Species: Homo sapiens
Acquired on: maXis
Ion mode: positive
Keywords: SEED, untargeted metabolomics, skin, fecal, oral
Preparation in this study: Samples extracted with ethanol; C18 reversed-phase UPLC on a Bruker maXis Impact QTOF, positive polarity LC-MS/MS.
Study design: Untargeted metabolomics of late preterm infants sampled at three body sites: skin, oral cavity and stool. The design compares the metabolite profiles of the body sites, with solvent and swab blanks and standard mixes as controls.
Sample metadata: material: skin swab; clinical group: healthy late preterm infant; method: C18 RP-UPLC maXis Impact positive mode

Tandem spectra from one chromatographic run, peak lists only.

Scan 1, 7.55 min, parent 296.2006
296.201 (100), 251.088 (43), 277.103 (31), 161.069 (31), 207.057 (30), 205.096 (28), 233.075 (26), 181.043 (23), 183.084 (22), 163.031 (18), 189.048 (12), 145.022 (10), 139.057 (9), 274.190 (8), 135.053 (8), 225.072 (7), 148.059 (7), 251.049 (5), 208.062 (5), 137.014 (5), 252.174 (4), 100.994 (4)

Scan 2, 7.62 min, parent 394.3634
133.088 (100), 195.130 (97), 89.062 (70), 177.116 (21), 377.335 (17), 151.100 (16), 71.089 (15), 230.163 (14)

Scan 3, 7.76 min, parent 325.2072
186.227 (100), 325.209 (50), 187.231 (15), 215.027 (13), 184.210 (7), 251.086 (6), 207.057 (6)

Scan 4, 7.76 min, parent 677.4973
677.497 (100), 365.145 (37), 337.112 (16), 366.146 (6), 338.116 (4), 367.150 (2), 675.477 (2), 674.469 (1)

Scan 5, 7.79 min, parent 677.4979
677.496 (100), 365.146 (43), 337.113 (22), 366.150 (7), 338.116 (4), 367.152 (1), 675.473 (1)

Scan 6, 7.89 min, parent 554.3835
554.386 (100), 551.373 (8), 552.400 (4), 447.303 (3)

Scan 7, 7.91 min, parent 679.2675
365.144 (100), 677.495 (65), 337.112 (44), 366.148 (21), 338.115 (9), 367.151 (3), 339.117 (2)

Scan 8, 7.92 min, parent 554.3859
554.383 (100), 551.383 (10), 552.385 (3)

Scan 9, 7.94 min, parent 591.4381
411.372 (100), 589.442 (59), 412.375 (36), 413.379 (6), 429.385 (4)

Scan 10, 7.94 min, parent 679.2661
365.144 (100), 677.494 (62), 337.114 (54), 366.149 (23), 338.116 (7), 367.151 (3), 339.115 (2)

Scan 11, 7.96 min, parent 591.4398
411.372 (100), 589.443 (55), 412.375 (30), 413.377 (6), 429.380 (4)

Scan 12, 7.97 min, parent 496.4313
494.578 (100), 493.344 (87), 439.204 (72), 494.352 (48), 383.133 (47), 177.120 (23)

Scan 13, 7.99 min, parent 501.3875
501.387 (100), 499.384 (15), 433.203 (3), 261.111 (2), 499.306 (1)

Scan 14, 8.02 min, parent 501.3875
501.388 (100), 499.384 (20), 498.287 (3), 498.372 (2), 433.203 (2), 261.117 (2), 442.229 (2), 451.215 (1)

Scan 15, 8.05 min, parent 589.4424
589.441 (100), 411.371 (66), 412.373 (14), 429.385 (3), 413.372 (3), 133.090 (2), 587.314 (2), 586.412 (1), 149.136 (1)

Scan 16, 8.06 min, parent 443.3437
443.344 (100), 441.323 (13), 259.038 (5)

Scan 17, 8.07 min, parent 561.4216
559.392 (100), 337.111 (8), 117.093 (6), 558.414 (6), 559.309 (5), 175.137 (4), 325.207 (4)

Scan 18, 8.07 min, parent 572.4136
337.111 (100), 261.116 (40), 117.094 (33), 365.144 (28), 175.139 (14), 389.272 (12), 233.177 (11), 570.414 (10), 371.247 (10), 569.411 (10), 563.396 (9), 447.302 (9), 133.089 (9)

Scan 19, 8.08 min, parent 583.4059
583.404 (100), 581.399 (4), 337.114 (4), 581.312 (4), 267.163 (3), 133.083 (2), 580.396 (2), 580.901 (2)

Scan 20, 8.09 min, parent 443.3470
443.345 (100), 441.330 (12), 147.121 (6), 333.111 (6), 287.206 (5), 149.133 (5)

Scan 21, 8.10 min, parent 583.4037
583.404 (100), 580.369 (3), 337.114 (3), 581.289 (2), 581.401 (2), 580.894 (1)

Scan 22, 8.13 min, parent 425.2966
425.298 (100), 162.985 (9), 180.995 (8), 199.003 (6), 153.001 (5)

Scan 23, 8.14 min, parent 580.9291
267.161 (100), 337.113 (97), 579.366 (88), 483.375 (53), 265.137 (49)

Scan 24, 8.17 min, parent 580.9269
263.000 (100), 180.994 (43), 235.005 (39), 244.990 (22), 319.064 (15), 199.005 (11), 237.057 (10), 162.981 (9), 264.005 (9), 449.205 (8), 219.010 (8), 291.068 (7), 216.993 (6), 152.998 (6), 375.130 (5), 281.013 (5), 393.138 (5), 191.014 (4), 236.007 (3), 293.120 (3), 188.998 (3), 347.127 (3)

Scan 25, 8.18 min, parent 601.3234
601.323 (100), 315.103 (37), 545.259 (16), 527.249 (15), 259.040 (14), 179.071 (11), 499.253 (11), 471.186 (9), 316.106 (5), 528.251 (5), 546.265 (5), 501.269 (5), 443.189 (4), 500.256 (3), 177.032 (3), 472.187 (2), 427.194 (2), 445.208 (2), 489.192 (1), 371.130 (1), 369.116 (1), 180.074 (1)

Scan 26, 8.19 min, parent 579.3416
263.000 (100), 180.993 (45), 235.005 (36), 244.990 (22), 319.064 (15), 264.004 (10), 237.057 (10), 219.010 (9), 199.004 (9), 162.983 (8), 449.203 (7), 152.997 (7), 393.140 (6), 216.993 (5), 281.011 (5), 291.070 (5), 375.129 (5), 191.013 (4), 337.075 (3), 293.120 (3), 275.075 (3), 181.998 (3)

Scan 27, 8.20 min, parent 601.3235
601.323 (100), 315.103 (38), 545.260 (17), 527.249 (16), 259.039 (15), 179.072 (11), 499.252 (10), 471.185 (10), 316.106 (5), 501.267 (5), 546.262 (4), 528.252 (4), 443.190 (4), 472.189 (3), 500.256 (2), 177.033 (2), 445.204 (2), 241.028 (1), 502.273 (1), 489.197 (1), 159.021 (1), 427.195 (1)

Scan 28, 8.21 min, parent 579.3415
263.000 (100), 180.993 (44), 235.005 (31), 244.989 (18), 319.064 (14), 264.003 (10), 199.004 (9), 449.202 (8), 219.009 (8), 237.057 (8), 216.995 (8), 162.982 (7), 152.998 (6), 393.139 (6), 375.129 (5), 291.068 (4), 281.013 (4), 337.077 (3), 191.015 (3), 293.120 (3), 275.076 (3), 188.998 (3)

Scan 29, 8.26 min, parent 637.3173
581.254 (100), 637.317 (39), 393.094 (37), 582.257 (33), 525.190 (32), 337.030 (27), 526.195 (10), 147.119 (7), 583.258 (7), 394.097 (6), 469.125 (5), 239.051 (5), 338.033 (3), 295.115 (2)

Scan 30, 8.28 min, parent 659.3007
659.300 (100), 657.467 (11), 136.062 (3)

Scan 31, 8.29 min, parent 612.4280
612.424 (100), 610.424 (4), 609.407 (4), 609.357 (3), 608.872 (3), 315.103 (2), 610.378 (2), 337.109 (2), 117.095 (2), 261.128 (2)

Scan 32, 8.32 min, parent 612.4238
612.425 (100), 609.414 (5), 609.347 (4), 610.353 (3), 608.883 (2), 315.104 (2), 609.921 (2), 389.171 (1), 283.266 (1), 417.244 (1), 561.237 (1), 269.142 (1), 180.986 (1)

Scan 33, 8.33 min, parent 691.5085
691.509 (100), 689.383 (8), 337.107 (8), 581.253 (7), 689.449 (7), 688.442 (6)

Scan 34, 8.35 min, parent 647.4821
337.111 (100), 647.482 (42), 338.114 (10), 644.405 (2), 645.430 (2)

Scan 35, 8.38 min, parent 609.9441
608.381 (100), 606.905 (78), 606.408 (55), 607.408 (38), 607.360 (9), 180.992 (8), 265.126 (8), 389.267 (8), 365.152 (8)

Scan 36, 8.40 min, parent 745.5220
745.520 (100), 743.503 (3), 337.111 (2), 133.087 (2)

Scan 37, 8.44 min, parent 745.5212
745.521 (100), 743.536 (7), 743.472 (6), 365.141 (5), 337.116 (5), 743.372 (4)

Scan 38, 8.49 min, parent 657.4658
657.464 (100), 655.452 (7), 338.108 (3), 655.344 (3), 655.507 (3), 337.111 (3)

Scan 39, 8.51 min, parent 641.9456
641.946 (100), 337.108 (27), 325.204 (17), 326.205 (5), 639.409 (5), 639.454 (4), 338.117 (3), 640.408 (3), 283.267 (3), 261.119 (3)

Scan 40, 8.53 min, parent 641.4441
641.445 (100), 325.203 (12), 337.110 (9), 639.400 (3), 638.454 (2), 117.093 (2), 233.179 (2), 638.874 (1), 338.111 (1), 313.207 (1), 177.119 (1), 389.252 (1)

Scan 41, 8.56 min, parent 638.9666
325.204 (100), 337.107 (81), 637.400 (39), 326.210 (31), 338.116 (28), 635.444 (23), 581.255 (21), 117.093 (20), 447.299 (17), 309.283 (16), 89.061 (12), 186.124 (12)

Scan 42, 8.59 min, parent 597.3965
597.398 (100), 595.366 (12), 574.392 (10), 133.087 (5), 594.393 (5)

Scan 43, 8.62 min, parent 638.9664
325.205 (100), 337.111 (54), 637.406 (23), 637.369 (19), 636.455 (19), 326.215 (12), 635.429 (11), 157.104 (10), 581.251 (10), 636.403 (10)

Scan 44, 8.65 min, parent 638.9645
337.111 (100), 325.207 (53), 637.404 (45), 635.442 (33), 326.209 (20), 636.445 (20), 581.267 (19), 401.290 (18), 353.194 (15), 637.324 (13), 339.110 (12)

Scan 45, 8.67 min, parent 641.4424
641.442 (100), 325.203 (25), 337.111 (22), 338.112 (6), 305.164 (4), 639.357 (3), 639.474 (3)

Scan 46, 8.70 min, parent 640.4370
640.437 (100), 325.201 (26), 337.108 (26), 326.207 (8), 637.390 (6), 115.078 (4), 338.113 (3), 637.901 (3), 638.446 (3)

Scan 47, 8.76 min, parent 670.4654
670.467 (100), 667.419 (3), 667.532 (2), 325.206 (2), 668.470 (2), 389.258 (1), 365.135 (1), 668.410 (1), 447.298 (1), 331.213 (1), 505.344 (1), 337.102 (1)

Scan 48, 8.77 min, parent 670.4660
670.466 (100), 667.456 (2), 667.517 (2), 157.106 (1), 407.213 (1), 668.544 (1), 447.301 (1), 668.477 (1), 325.203 (1), 563.381 (1), 365.142 (1), 621.430 (1), 175.132 (1), 668.413 (1), 506.336 (1), 331.207 (1), 505.342 (1), 215.147 (1), 617.307 (1)

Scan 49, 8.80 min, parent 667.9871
665.449 (100), 666.450 (42), 357.267 (25), 365.142 (13), 117.092 (10), 401.294 (10), 437.236 (9), 447.302 (8), 323.092 (8), 389.254 (7), 664.476 (7), 331.214 (5), 115.077 (5), 505.339 (5), 175.137 (4), 419.213 (4), 295.227 (4), 279.067 (4)

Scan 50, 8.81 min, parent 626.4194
623.041 (100), 624.046 (26), 626.421 (24), 541.018 (10), 622.032 (3), 623.381 (3), 540.015 (3), 559.030 (3), 542.020 (3), 478.999 (2), 623.420 (2), 476.998 (2)

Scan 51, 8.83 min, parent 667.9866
665.446 (100), 666.449 (55), 365.142 (14), 401.291 (13), 357.269 (13), 358.269 (8), 325.206 (8), 665.357 (6), 117.093 (6), 447.302 (6), 664.482 (6), 115.077 (5), 563.388 (5), 407.208 (5), 664.956 (4), 505.346 (4), 366.137 (4), 419.221 (4), 326.211 (4)

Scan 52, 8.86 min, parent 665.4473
665.447 (100), 663.472 (18), 357.267 (18), 325.205 (12), 401.293 (12), 365.142 (8), 279.063 (7), 323.086 (6), 437.231 (6), 402.298 (5), 662.429 (5), 447.303 (4), 349.176 (4)

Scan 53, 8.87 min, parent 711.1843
709.475 (100), 365.140 (26), 366.147 (22), 175.136 (14), 401.297 (11), 117.093 (11), 108.090 (9), 337.106 (7), 367.145 (6), 563.384 (6), 357.271 (6), 323.093 (6), 393.212 (5), 166.130 (5), 233.179 (5), 215.151 (5), 445.327 (5), 115.079 (4), 437.240 (4), 708.508 (4), 137.104 (4), 707.977 (4)

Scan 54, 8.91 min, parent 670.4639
670.462 (100), 667.407 (15), 365.137 (10), 667.458 (10), 668.445 (10), 325.202 (7), 407.208 (7), 668.948 (5), 337.109 (4), 668.541 (4)

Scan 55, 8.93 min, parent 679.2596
365.141 (100), 337.109 (49), 366.144 (26), 338.112 (7), 117.094 (3)

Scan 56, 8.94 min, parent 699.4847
699.485 (100), 117.094 (2), 337.113 (2), 175.132 (2), 696.485 (2), 99.084 (1), 697.498 (1), 87.047 (1), 621.421 (1), 157.111 (1)

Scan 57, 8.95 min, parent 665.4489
665.445 (100), 663.465 (30), 357.266 (13), 401.288 (12), 337.113 (9), 365.139 (9), 325.201 (6), 437.243 (6), 663.947 (5), 366.149 (4), 279.062 (4)

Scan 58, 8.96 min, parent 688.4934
389.257 (100), 447.301 (83), 505.344 (81), 117.093 (72), 563.379 (61), 175.134 (46), 621.420 (44), 331.208 (37), 313.202 (35), 679.464 (32), 448.306 (30), 686.441 (30), 186.127 (27), 233.179 (27), 157.121 (27), 390.261 (23), 81.033 (21), 506.352 (21), 371.245 (20), 115.078 (20), 564.393 (20), 685.474 (18)

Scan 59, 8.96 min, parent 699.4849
699.486 (100), 117.093 (2), 233.179 (2), 563.385 (2), 505.348 (1), 337.111 (1), 331.207 (1), 389.257 (1), 175.137 (1), 697.460 (1), 447.291 (1), 696.422 (1), 679.471 (1)

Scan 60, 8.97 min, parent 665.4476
665.446 (100), 663.474 (24), 365.139 (14), 357.268 (12), 323.093 (8), 313.246 (8), 325.201 (6), 279.063 (5), 337.110 (4), 437.233 (3)
